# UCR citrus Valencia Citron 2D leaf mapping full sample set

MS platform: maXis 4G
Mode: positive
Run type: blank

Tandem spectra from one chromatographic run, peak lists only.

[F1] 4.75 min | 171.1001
strong (>30%): 171.098
medium (5-30%): 84.960 115.004 130.014 131.949 150.015 156.055
weak (<5%): 148.977

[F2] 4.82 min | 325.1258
strong (>30%): 325.127
medium (5-30%): 123.113 145.051 187.050 240.916 241.018 256.154 256.963 260.876 260.938 263.069 285.041 303.077 315.046

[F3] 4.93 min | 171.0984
strong (>30%): 171.099
medium (5-30%): 131.036 139.017 145.976 157.071

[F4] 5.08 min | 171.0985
strong (>30%): 171.098
medium (5-30%): 117.041 130.027 159.054

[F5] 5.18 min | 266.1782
strong (>30%): 202.123 266.181
medium (5-30%): 119.057 121.065 129.056 130.071 138.069 150.899 152.080 169.000 170.099 193.811 203.124 234.156

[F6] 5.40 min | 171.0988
strong (>30%): 171.100
medium (5-30%): 113.086 128.950 130.007 130.934 130.961 140.103 149.930

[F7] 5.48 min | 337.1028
strong (>30%): 337.107
medium (5-30%): 97.099 145.046 177.128 184.132 195.126 237.087 246.155 262.934 287.108 289.941 311.148 324.716 332.216

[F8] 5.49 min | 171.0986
strong (>30%): 171.097
medium (5-30%): 146.040 149.959 150.013 153.954
weak (<5%): 127.007 132.040

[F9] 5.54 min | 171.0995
strong (>30%): 171.099
medium (5-30%): 110.960 130.001 139.021 141.950 141.980 148.018 169.066

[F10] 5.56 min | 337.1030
strong (>30%): 121.104 147.036 228.905 237.109 242.939 256.973 274.989 277.103 292.092 310.923 318.244 318.901 325.930 329.243

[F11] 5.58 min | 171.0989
strong (>30%): 171.100
medium (5-30%): 88.951 93.071 129.979 132.003 142.017 147.048 164.046

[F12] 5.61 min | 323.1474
strong (>30%): 323.149
medium (5-30%): 110.034 125.132 148.050 185.025 202.107 207.028 237.116 238.949 243.141 261.855 265.960 297.968 317.161

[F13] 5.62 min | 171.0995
strong (>30%): 171.100
medium (5-30%): 110.070 125.964 159.082

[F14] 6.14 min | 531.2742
strong (>30%): 119.084
medium (5-30%): 120.089 135.081 263.127 531.272
weak (<5%): 83.051 133.066 397.201

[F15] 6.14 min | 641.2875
strong (>30%): 434.187 434.686
medium (5-30%): 119.085 166.039 175.044 233.074 300.114 367.146 367.652 435.183
weak (<5%): 135.082 185.016 211.065 257.030

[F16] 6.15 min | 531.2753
strong (>30%): 119.085
medium (5-30%): 120.089 133.064 263.128 264.134 397.202 531.271
weak (<5%): 91.054 111.042 115.055 177.092 279.118 398.206 453.165

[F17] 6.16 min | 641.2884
strong (>30%): 367.151 434.184 434.684
medium (5-30%): 119.084 131.023 135.071 175.042 219.059 227.085 233.079 257.030 300.120 435.178 471.161

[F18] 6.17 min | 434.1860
strong (>30%): 119.085 135.082
medium (5-30%): 85.012 91.056 107.083 117.052 120.088 161.017 169.050 233.076 300.110 303.120 367.144 415.217

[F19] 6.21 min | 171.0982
strong (>30%): 171.098
medium (5-30%): 108.954 148.978 149.939 151.942 159.058

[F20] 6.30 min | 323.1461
strong (>30%): 323.146
medium (5-30%): 147.048 221.877 282.028 288.999 290.008 294.876 307.946 308.923
weak (<5%): 175.007

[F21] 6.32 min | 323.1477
strong (>30%): 323.145
medium (5-30%): 81.064 123.115 128.050 177.025 210.079 283.123 300.919 317.969
weak (<5%): 149.128 214.010 321.143

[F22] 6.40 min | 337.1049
strong (>30%): 337.103
medium (5-30%): 129.025 163.072 184.131 201.004 233.078 238.966 243.036 263.952 279.089 299.187 314.903 317.175 331.216

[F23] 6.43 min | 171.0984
strong (>30%): 171.098
medium (5-30%): 84.960 86.015 130.007 141.967 149.928 151.939 155.102 157.097

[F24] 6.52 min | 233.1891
strong (>30%): 233.189
medium (5-30%): 133.097 145.991 161.004 177.059 177.956 183.060 190.061 190.192 197.074 214.943 217.014 218.161 230.922

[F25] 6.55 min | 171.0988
strong (>30%): 171.101
medium (5-30%): 128.980 131.930 132.003 147.052 149.937 153.952 167.972 168.986

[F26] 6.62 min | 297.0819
strong (>30%): 130.059 212.989 266.990 281.052 283.031
medium (5-30%): 145.053 171.100 178.872 191.138 191.948 216.128 227.043 263.125 274.043

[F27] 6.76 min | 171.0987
strong (>30%): 171.100
medium (5-30%): 105.514 112.993 139.557 150.013

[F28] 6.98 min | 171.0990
strong (>30%): 171.100
medium (5-30%): 86.977 150.014

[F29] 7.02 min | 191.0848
strong (>30%): 191.084
medium (5-30%): 108.952 115.962 130.022 151.030 151.976 165.062 167.966 172.013 177.020 189.070
weak (<5%): 184.999

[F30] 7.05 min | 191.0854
strong (>30%): 191.084
medium (5-30%): 74.931 147.942 148.955 149.938 149.953 150.929 151.981 164.030 165.072 167.947 175.038 175.087 187.054

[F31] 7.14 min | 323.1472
strong (>30%): 323.147
medium (5-30%): 81.067 123.108 157.027 180.099 223.101 241.988 245.047 279.922 287.079 290.026 296.972 304.898 318.923

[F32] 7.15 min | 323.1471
strong (>30%): 323.149
medium (5-30%): 99.989 136.048 158.010 181.016 187.003 212.029 224.027 256.928 269.258 284.924 289.919 305.297 318.906

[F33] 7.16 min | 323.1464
strong (>30%): 323.143
medium (5-30%): 124.017 125.034 125.096 194.904 214.854 233.043 237.998 238.993 240.906 254.977 262.220 279.997 301.010

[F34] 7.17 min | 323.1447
strong (>30%): 323.147
medium (5-30%): 143.096 157.077 176.781 208.978 239.249 273.888 282.074 292.954 293.054 299.011 300.847 303.153 321.173

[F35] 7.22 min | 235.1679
strong (>30%): 235.170
medium (5-30%): 163.937 171.121 179.109 185.129 188.051 191.096 191.977 193.053 193.127 194.986 200.082 211.969 212.997

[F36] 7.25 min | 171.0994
strong (>30%): 171.098
medium (5-30%): 143.967 149.961 150.014

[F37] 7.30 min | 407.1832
strong (>30%): 407.185
medium (5-30%): 135.908 178.059 215.010 215.072 337.109 337.188 350.047 353.853 359.114 362.013

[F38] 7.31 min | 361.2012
strong (>30%): 361.199
medium (5-30%): 205.074 260.947 276.136 305.143 334.203
weak (<5%): 277.929 281.925 330.789 345.204

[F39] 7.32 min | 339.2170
strong (>30%): 209.117 237.113 283.157
medium (5-30%): 124.887 149.093 151.074 163.106 182.131 193.011 193.074 210.123 237.076 337.104 337.154

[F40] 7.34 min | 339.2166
strong (>30%): 209.116 237.116 339.216
medium (5-30%): 139.075 170.949 181.048 182.120 199.954 207.022 224.082 283.158 293.174 299.164 310.919

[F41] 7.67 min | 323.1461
strong (>30%): 323.148
medium (5-30%): 111.079 133.990 176.965 199.027 213.078 230.906 242.922 277.944 294.311 295.062 296.029 306.963 321.196

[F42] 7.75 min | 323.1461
strong (>30%): 85.028 221.118 323.145
medium (5-30%): 163.909 165.055 179.001 246.866 250.136 253.951 267.155 293.144 303.860 306.093 309.153

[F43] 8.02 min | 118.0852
strong (>30%): 118.084
medium (5-30%): 78.931 106.030
weak (<5%): 94.941

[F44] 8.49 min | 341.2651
strong (>30%): 341.265
medium (5-30%): 89.060 150.043 204.916 218.910 248.002 261.044
weak (<5%): 144.980 206.930 256.876 277.106 294.788 311.106 323.877

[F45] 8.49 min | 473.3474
strong (>30%): 473.350
medium (5-30%): 99.987 177.022 267.130 306.891 370.915 389.011

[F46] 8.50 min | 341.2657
strong (>30%): 341.266
medium (5-30%): 183.922 259.947 269.893
weak (<5%): 89.055 147.012 216.001 237.118 244.879 251.094 269.921 276.005 278.987 288.004

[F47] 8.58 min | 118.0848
strong (>30%): 118.086
medium (5-30%): 76.932

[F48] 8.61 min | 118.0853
strong (>30%): 118.085
medium (5-30%): 104.936

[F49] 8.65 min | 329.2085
strong (>30%): 329.208
medium (5-30%): 151.945 166.943 195.106 245.875 247.202 265.903 273.127 280.978 285.904 324.139
weak (<5%): 183.047 282.855 286.919

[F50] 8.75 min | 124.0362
strong (>30%): 97.949 115.964 117.941

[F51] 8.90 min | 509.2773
strong (>30%): 509.284
medium (5-30%): 107.967 259.059 285.050 285.871 297.911 298.888 320.098 327.192 386.884 433.235 453.212
weak (<5%): 344.824 454.215

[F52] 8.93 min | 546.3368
strong (>30%): 319.110 375.173 431.234 487.293
medium (5-30%): 263.043 320.124 350.875 360.222 433.248 469.694 488.297 489.312 504.932 509.281

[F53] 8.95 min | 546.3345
strong (>30%): 375.175 487.300 488.302
medium (5-30%): 319.104 353.282 375.108 376.174 377.174 431.237 432.239 487.349 489.308 490.292 509.284

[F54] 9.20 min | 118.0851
strong (>30%): 118.085
medium (5-30%): 74.937

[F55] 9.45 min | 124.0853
strong (>30%): 124.085
medium (5-30%): 101.948

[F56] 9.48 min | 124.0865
strong (>30%): 124.085
medium (5-30%): 81.069 82.026 82.925

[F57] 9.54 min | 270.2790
strong (>30%): 270.277
medium (5-30%): 125.981 159.116 163.075 165.066 167.107 168.861 184.960 189.977 199.054 213.055 221.119 225.932 256.843

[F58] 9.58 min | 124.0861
strong (>30%): 124.086
medium (5-30%): 116.968

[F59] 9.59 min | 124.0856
strong (>30%): 124.087
medium (5-30%): 83.058 84.959

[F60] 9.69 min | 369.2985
strong (>30%): 369.296
medium (5-30%): 121.938 157.926 268.989 286.996 365.305 367.244
